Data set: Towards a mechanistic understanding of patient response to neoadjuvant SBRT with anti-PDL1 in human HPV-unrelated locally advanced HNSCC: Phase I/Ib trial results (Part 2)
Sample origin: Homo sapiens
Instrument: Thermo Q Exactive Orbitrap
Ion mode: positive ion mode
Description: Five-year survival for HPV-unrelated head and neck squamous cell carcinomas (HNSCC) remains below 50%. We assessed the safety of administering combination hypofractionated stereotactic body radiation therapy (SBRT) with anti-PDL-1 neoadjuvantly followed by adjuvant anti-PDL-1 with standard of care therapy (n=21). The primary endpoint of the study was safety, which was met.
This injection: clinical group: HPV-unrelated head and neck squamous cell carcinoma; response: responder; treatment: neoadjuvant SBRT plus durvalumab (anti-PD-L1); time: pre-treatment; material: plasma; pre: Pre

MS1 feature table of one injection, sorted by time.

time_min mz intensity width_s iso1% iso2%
3.80 784.584 3.9e5 4 - -
3.80 116.517 3.8e5 3 - -
3.80 221.994 3.0e5 3 - -
3.80 810.600 2.5e5 3 72 -
3.80 420.763 2.5e5 2 54 -
3.80 184.017 2.5e5 10 - -
3.80 131.022 2.2e5 7 - -
3.80 95.003 2.2e5 3 - -
3.80 92.006 2.1e5 2 - -
3.80 180.044 1.9e5 4 - -
3.80 153.948 1.8e5 3 - -
3.80 146.989 1.7e5 7 - -
3.80 340.905 1.7e5 3 - -
3.80 72.990 1.5e5 5 - -
3.80 329.878 1.5e5 4 - -
3.80 289.132 1.5e5 4 - -
3.80 222.016 1.4e5 2 - -
3.80 206.008 1.2e5 5 - -
3.80 81.996 1.1e5 3 - -
3.80 430.748 1.1e5 5 - -
3.80 125.954 1.1e5 7 - -
3.80 403.760 1.0e5 3 - -
3.80 87.509 9.8e4 3 - -
3.80 227.027 8.2e4 2 - -
3.81 401.263 4.4e5 3 80 -
3.81 522.355 4.3e5 3 42 -
3.81 203.022 4.0e5 3 - -
3.81 142.984 3.9e5 11 - -
3.81 787.603 3.8e5 4 40 -
3.81 97.991 3.5e5 4 - -
3.81 211.010 3.4e5 5 - -
3.81 100.956 3.1e5 8 - -
3.81 167.986 3.0e5 5 - -
3.81 103.011 2.8e5 3 - -
3.81 134.530 2.7e5 5 - -
3.81 151.950 2.6e5 3 - -
3.81 161.995 2.5e5 3 - -
3.81 82.537 2.5e5 3 - -
3.81 243.002 2.4e5 9 - -
3.81 354.932 2.4e5 9 - -
3.81 297.146 2.4e5 3 - -
3.81 86.559 2.4e5 3 - -
3.81 287.632 2.4e5 3 - -
3.81 407.755 2.3e5 4 - -
3.81 311.661 2.3e5 4 53 -
3.81 196.993 2.3e5 3 - -
3.81 122.964 2.1e5 3 - -
3.81 328.879 2.1e5 3 - -
3.81 104.955 1.9e5 3 - -
3.81 204.011 1.9e5 5 - -
3.81 114.516 1.8e5 3 - -
3.81 339.908 1.8e5 3 - -
3.81 95.060 1.8e5 9 - -
3.81 176.991 1.7e5 5 - -
3.81 808.582 1.7e5 5 - -
3.81 131.023 1.7e5 4 - -
3.81 145.954 1.6e5 13 - -
3.81 344.921 1.6e5 4 - -
3.81 338.907 1.6e5 3 - -
3.81 315.929 1.6e5 3 - -
3.81 104.030 1.6e5 3 - -
3.81 125.963 1.6e5 4 - -
3.81 134.032 1.4e5 8 - -
3.81 288.640 1.2e5 4 - -
3.81 230.005 1.2e5 15 - -
3.81 811.667 1.2e5 3 - -
3.81 378.242 1.1e5 3 - -
3.81 148.986 9.9e4 3 - -
3.81 310.162 4.2e5 3 35 -
3.81 69.993 4.0e5 4 - -
3.81 782.569 4.0e5 3 40 -
3.81 104.008 3.7e5 3 - -
3.81 121.958 3.7e5 3 - -
3.81 133.993 3.3e5 9 - -
3.81 311.162 2.9e5 2 - -
3.81 343.285 2.6e5 3 - -
3.81 297.645 2.3e5 2 - -
3.81 326.880 2.3e5 3 - -
3.81 317.660 2.2e5 3 - -
3.81 288.633 2.2e5 3 - -
3.81 150.988 2.1e5 3 - -
3.81 129.524 1.9e5 3 - -
3.81 331.675 1.7e5 3 - -
3.81 418.747 1.7e5 5 - -
3.81 331.876 1.6e5 4 - -
3.81 137.037 1.6e5 16 - -
3.81 123.955 1.6e5 6 - -
3.81 184.073 1.5e5 3 - -
3.81 108.961 1.4e5 3 - -
3.81 187.997 1.4e5 4 - -
3.81 419.755 1.4e5 2 - -
3.81 482.323 1.3e5 5 - -
3.81 325.881 1.3e5 9 - -
3.81 332.874 1.3e5 3 - -
3.81 105.963 1.3e5 4 - -
3.81 244.997 1.3e5 9 - -
3.81 408.747 1.3e5 3 - -
3.81 133.930 1.3e5 6 - -
3.81 141.921 1.2e5 3 - -
3.81 240.099 1.2e5 3 - -
3.81 184.010 1.2e5 10 - -
3.81 95.036 1.2e5 3 - -
3.81 106.952 1.1e5 3 - -
3.82 92.503 2.5e5 8 - -
3.82 179.991 1.3e5 13 - -
3.82 117.015 1.2e5 5 - -
3.83 118.028 3.3e5 5 - -
3.83 157.994 4.3e5 3 - -
3.83 99.959 4.2e5 12 - -
3.83 115.517 3.8e5 3 - -
3.83 145.980 3.6e5 9 - -
3.83 408.247 1.9e5 3 - -
3.83 333.913 1.7e5 9 - -
3.83 331.007 1.4e5 9 - -
3.83 402.264 1.1e5 3 - -
3.83 203.994 1.0e5 16 - -
3.83 289.980 9.8e4 5 - -
3.85 120.025 4.2e5 6 - -
3.85 152.047 1.5e5 6 - -
3.85 121.023 1.5e5 7 - -
3.85 202.010 1.3e5 16 - -
3.85 108.517 1.2e5 5 - -
3.85 346.850 1.1e5 3 - -
3.85 94.547 9.1e4 3 - -
3.85 239.117 6.6e4 2 - -
3.86 118.527 3.0e5 6 - -
3.86 124.087 3.5e5 10 - -
3.86 114.518 3.0e5 2 - -
3.86 132.056 1.3e5 7 - -
3.86 87.509 8.7e4 3 - -
3.86 183.948 8.3e4 3 - -
3.86 137.964 7.6e4 3 - -
3.86 184.023 7.4e4 3 - -
3.87 70.492 4.2e5 6 - -
3.87 314.853 1.0e5 3 - -
3.88 78.999 8.5e4 4 - -
3.88 112.522 2.1e5 8 - -
3.88 88.112 1.1e5 15 - -
3.89 334.911 2.5e5 9 - -
3.89 134.928 1.7e5 7 - -
3.89 125.964 1.5e5 4 - -
3.89 484.980 1.4e5 5 - -
3.89 153.138 1.2e5 7 - -
3.89 313.854 1.2e5 10 - -
3.89 92.005 1.1e5 10 - -
3.89 89.002 1.1e5 3 - -
3.89 307.889 7.3e4 2 - -
3.89 209.024 7.3e4 4 - -
3.89 194.096 1.6e5 5 - -
3.89 96.515 1.2e5 7 - -
3.89 119.957 1.0e5 7 - -
3.90 81.045 2.8e5 16 - -
3.90 324.883 1.5e5 9 - -
3.90 312.854 1.2e5 10 - -
3.90 136.076 5.8e4 3 - -
3.90 70.492 3.8e5 6 - -
3.90 202.973 3.6e5 3 - -
3.90 142.991 3.0e5 21 - -
3.90 203.971 3.0e5 3 - -
3.90 280.915 3.0e5 6 - -
3.90 325.937 2.5e5 8 - -
3.90 217.984 2.0e5 7 - -
3.90 286.906 1.7e5 10 - -
3.90 125.964 1.6e5 2 - -
3.90 102.066 1.3e5 6 - -
3.90 198.007 1.3e5 6 - -
3.90 142.967 1.2e5 19 - -
3.90 344.853 1.0e5 7 - -
3.90 256.915 6.1e4 3 - -
3.91 79.498 3.4e5 8 - -
3.91 114.518 2.6e5 2 - -
3.91 119.523 2.6e5 3 - -
3.91 322.883 1.9e5 4 - -
3.91 244.000 1.8e5 8 - -
3.91 254.915 1.6e5 3 - -
3.91 303.883 1.2e5 21 - -
3.91 231.993 9.9e4 2 - -
3.91 193.006 9.6e4 6 - -
3.91 330.876 9.5e4 6 - -
3.91 343.852 8.5e4 3 - -
3.91 194.985 7.6e4 3 - -
3.91 113.071 7.2e4 3 - -
3.91 150.128 7.2e4 7 - -
3.92 72.937 3.0e5 3 - -
3.92 79.042 1.4e5 22 - -
3.92 341.923 9.9e4 10 - -
3.92 125.956 7.8e4 7 - -
3.92 166.991 4.0e5 3 - -
3.92 96.961 3.8e5 3 - -
3.92 241.001 3.1e5 5 - -
3.92 153.011 2.8e5 12 - -
3.92 154.967 2.6e5 3 - -
3.92 113.518 2.4e5 3 - -
3.92 114.519 2.2e5 3 - -
3.92 193.989 1.7e5 17 - -
3.92 132.537 1.2e5 3 - -
3.92 347.012 1.1e5 6 - -
3.93 171.959 3.9e5 14 - -
3.93 308.857 3.7e5 7 - -
3.93 311.855 2.9e5 4 - -
3.93 241.883 2.6e5 6 - -
3.93 310.855 2.4e5 9 - -
3.93 323.883 2.2e5 12 - -
3.93 183.982 1.9e5 2 - -
3.93 105.520 1.9e5 3 - -
3.93 187.981 1.1e5 7 - -
3.93 339.855 1.0e5 6 - -
3.93 103.050 9.5e4 3 - -
3.93 239.118 8.1e4 2 - -
3.94 72.937 3.4e5 2 - -
3.94 109.989 1.2e5 6 - -
3.94 407.755 1.0e5 3 - -
3.95 89.010 4.0e5 2 - -
3.95 105.954 1.0e5 18 - -
3.95 95.973 1.0e5 8 - -
3.95 275.938 9.2e4 3 - -
3.95 69.495 9.1e4 4 - -
3.96 89.002 1.1e5 3 - -
3.96 139.963 3.2e5 11 - -
3.96 125.956 8.8e4 10 - -
3.96 281.913 7.0e4 2 - -
3.97 157.006 4.4e5 9 - -
3.97 131.035 4.2e5 3 - -
3.97 287.979 3.9e5 11 - -
3.97 183.985 3.7e5 8 - -
3.97 326.919 3.1e5 5 - -
3.97 173.956 3.1e5 11 - -
3.97 129.536 3.1e5 2 - -
3.97 166.004 3.0e5 12 - -
3.97 222.016 3.0e5 9 - -
3.97 313.928 2.8e5 8 - -
3.97 133.927 2.8e5 12 - -
3.97 125.972 2.8e5 4 - -
3.97 197.001 2.7e5 11 - -
3.97 129.959 2.7e5 9 - -
3.97 197.037 2.2e5 9 - -
3.97 289.889 2.0e5 4 - -
3.97 168.484 2.0e5 4 - -
3.97 193.504 2.0e5 9 - -
3.97 247.943 2.0e5 12 - -
3.97 98.016 2.0e5 3 - -
3.97 169.002 1.8e5 10 - -
3.97 107.517 1.8e5 5 - -
3.97 166.999 1.8e5 17 - -
3.97 242.022 1.6e5 1 - -
3.97 193.999 1.4e5 8 - -
3.97 67.996 1.4e5 8 - -
3.97 375.877 1.3e5 3 - -
3.97 178.026 1.3e5 5 - -
3.97 114.961 1.2e5 4 - -
3.97 187.984 1.2e5 14 - -
3.97 115.522 1.2e5 3 - -
3.97 144.043 1.0e5 3 - -
3.97 224.996 7.4e4 3 - -
3.97 244.000 6.7e4 3 - -
3.97 315.929 6.4e4 3 - -
3.97 150.056 5.5e4 3 - -
3.97 119.025 4.1e5 3 - -
3.97 72.937 3.9e5 3 - -
3.97 161.494 2.8e5 7 36 -
3.97 290.886 2.7e5 6 - -
3.97 103.955 2.6e5 11 - -
3.97 190.967 2.0e5 3 - -
3.97 201.991 1.9e5 12 - -
3.97 169.006 1.7e5 7 - -
3.97 486.960 1.7e5 6 - -
3.97 195.088 1.7e5 15 - -
3.97 147.984 1.4e5 16 - -
3.97 327.918 1.4e5 6 - -
3.97 212.011 1.4e5 7 - -
3.97 105.091 1.3e5 30 - -
3.97 70.991 1.3e5 3 - -
3.97 338.907 1.2e5 7 - -
3.97 115.979 1.1e5 6 - -
3.97 481.981 1.0e5 7 - -
3.97 302.920 8.8e4 3 - -
3.97 150.988 8.6e4 14 - -
3.97 83.930 6.2e4 4 - -
3.97 150.992 5.2e4 3 - -
3.98 99.010 3.8e5 9 - -
3.98 147.970 3.7e5 8 - -
3.98 212.986 3.4e5 15 - -
3.98 175.492 2.8e5 8 - -
3.98 87.004 1.9e5 9 - -
3.98 127.972 1.6e5 8 - -
3.98 316.891 1.5e5 5 - -
3.98 142.959 1.4e5 6 - -
3.98 238.462 1.3e5 2 - -
3.98 285.893 1.3e5 7 - -
3.98 277.859 1.3e5 6 - -
3.98 115.527 1.2e5 3 - -
3.98 179.506 1.1e5 3 - -
3.98 151.980 8.8e4 6 - -
3.98 169.484 8.7e4 6 - -
3.98 173.953 8.2e4 2 - -
3.98 90.005 2.5e5 7 - -
3.98 114.518 1.4e5 3 - -
3.98 123.532 1.3e5 10 - -
3.98 165.994 1.2e5 15 - -
3.98 130.035 1.2e5 3 - -
3.98 317.889 1.0e5 3 - -
3.98 184.485 9.8e4 3 - -
3.98 120.015 7.3e4 3 - -
3.98 289.980 7.0e4 3 - -
3.99 145.985 3.0e5 14 - -
3.99 332.911 1.4e5 15 - -
3.99 197.013 1.2e5 7 - -
3.99 92.006 9.5e4 9 - -
3.99 137.964 8.9e4 4 - -
3.99 153.998 2.9e5 10 - -
3.99 341.854 1.0e5 8 - -
3.99 68.495 8.8e4 3 - -
3.99 309.859 6.4e4 2 - -
4.00 166.476 1.1e5 6 - -
4.00 100.932 9.2e4 9 - -
4.00 124.977 7.8e4 5 - -
4.01 101.011 6.5e4 4 - -
4.01 125.964 2.1e5 12 - -
4.01 234.956 1.9e5 11 - -
4.01 140.962 1.9e5 13 - -
4.01 113.518 1.7e5 4 - -
4.01 121.023 1.1e5 3 - -
4.01 78.999 9.9e4 5 - -
4.01 191.996 8.0e4 5 - -
4.02 135.992 3.7e5 14 - -
4.02 133.033 2.5e5 2 - -
4.02 112.956 1.2e5 10 - -
4.02 94.547 7.7e4 5 - -
4.02 231.993 6.6e4 3 - -
4.02 149.001 5.9e4 4 - -
4.02 127.967 3.9e5 19 - -
4.02 294.862 3.7e5 14 - -
4.02 169.997 2.1e5 17 - -
4.02 189.980 1.5e5 15 - -
4.03 138.480 3.0e5 8 - -
4.03 243.002 7.2e4 4 - -
4.03 286.891 6.9e4 2 - -
4.03 162.967 5.7e4 3 - -
4.03 325.860 6.5e4 5 - -
4.04 184.933 8.7e4 5 - -
4.04 481.982 6.7e4 4 - -
4.04 251.074 5.7e4 6 - -
4.04 126.955 3.2e5 14 - -
4.04 155.974 2.1e5 19 - -
4.04 183.982 9.6e4 2 - -
4.04 229.011 8.9e4 9 - -
4.04 113.007 7.9e4 8 - -
4.04 108.523 7.1e4 4 - -
4.04 122.964 6.8e4 5 - -
4.04 303.899 5.6e4 3 - -
4.05 251.928 7.4e4 8 - -
4.05 289.980 7.2e4 2 - -
4.05 96.961 4.0e5 3 - -
4.05 224.076 3.8e5 12 - -
4.05 299.912 3.2e5 12 - -
4.05 204.024 1.8e5 14 - -
4.05 188.512 1.5e5 6 - -
4.05 167.982 1.5e5 17 - -
4.05 235.973 1.1e5 5 - -
4.05 258.886 9.2e4 8 - -
4.05 176.996 7.2e4 3 - -
4.05 280.932 7.0e4 9 - -
4.05 138.980 5.9e4 3 - -
4.05 211.004 4.7e4 2 - -
4.06 117.028 3.7e5 3 - -
4.06 197.992 3.1e5 18 - -
4.06 307.889 1.5e5 14 - -
4.06 267.901 1.5e5 11 - -
4.06 306.891 1.5e5 16 - -
4.06 98.984 1.4e5 18 - -
4.06 170.985 1.4e5 10 - -
4.06 202.509 1.3e5 4 - -
4.06 228.986 9.7e4 14 - -
4.06 144.043 9.6e4 13 - -
4.06 159.962 8.6e4 17 - -
4.06 250.075 8.1e4 5 - -
4.06 308.887 7.3e4 6 - -
4.06 315.929 6.9e4 5 - -
4.06 285.867 6.9e4 5 - -
4.06 266.122 5.8e4 4 - -
4.06 276.896 1.8e5 13 - -
4.06 184.485 5.5e4 1 - -
4.07 191.993 1.0e5 16 - -
4.07 164.006 6.5e4 3 - -
4.07 134.530 6.3e4 2 - -
4.07 341.923 6.0e4 3 - -
4.07 240.039 5.2e4 7 - -
4.07 181.996 8.7e4 7 - -
4.07 204.967 8.5e4 26 - -
4.07 112.987 6.1e4 3 - -
4.08 112.522 9.1e4 8 - -
4.08 208.028 5.2e4 2 - -
4.09 98.961 3.1e5 11 - -
4.09 109.989 1.2e5 16 - -
4.09 170.981 1.0e5 19 - -
4.09 284.833 7.3e4 7 - -
4.09 125.038 5.8e4 11 - -
4.09 242.022 5.6e4 4 - -
4.09 159.993 4.6e4 2 - -
4.09 189.959 3.1e5 17 - -
